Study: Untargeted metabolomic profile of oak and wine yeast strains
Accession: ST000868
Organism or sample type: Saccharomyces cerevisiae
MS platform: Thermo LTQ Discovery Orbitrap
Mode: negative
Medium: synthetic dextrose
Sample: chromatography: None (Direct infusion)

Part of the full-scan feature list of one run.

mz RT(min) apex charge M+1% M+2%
308.795 0.25 6.3e4 - - -
354.152 0.25 6.2e4 - - -
72.839 0.25 5.9e4 - - -
83.014 0.25 5.5e4 - - -
72.867 0.25 4.5e4 - - -
281.968 0.25 3.6e4 - - -
655.608 0.26 2.8e5 - - -
326.597 0.26 2.0e5 - - -
655.228 0.26 1.9e5 - - -
325.125 0.26 1.2e5 - - -
168.991 0.26 1.1e5 - - -
163.881 0.26 1.0e5 - - -
217.012 0.26 9.8e4 - - -
163.900 0.26 8.9e4 - - -
72.834 0.26 8.1e4 - - -
163.872 0.26 7.3e4 - - -
293.179 0.26 7.2e4 - - -
352.935 0.26 6.7e4 - - -
72.845 0.26 6.4e4 - - -
72.843 0.26 6.1e4 - - -
360.122 0.26 5.8e4 - - -
195.715 0.26 5.3e4 - - -
72.824 0.26 4.5e4 - - -
72.802 0.26 4.0e4 - - -
488.857 0.26 3.4e4 - - -
655.528 0.26 5.5e5 - - -
655.411 0.26 2.9e5 - - -
655.363 0.26 2.0e5 - - -
163.857 0.26 9.0e4 - - -
163.868 0.26 7.5e4 - - -
72.830 0.26 7.5e4 - - -
72.813 0.26 4.8e4 - - -
72.815 0.26 4.4e4 - - -
72.804 0.26 4.2e4 - - -
72.820 0.26 4.1e4 - - -
72.809 0.26 3.9e4 - - -
163.812 0.26 3.5e4 - - -
357.177 0.26 3.1e4 - - -
72.848 0.27 4.2e4 - - -
81.643 0.27 2.4e4 - - -
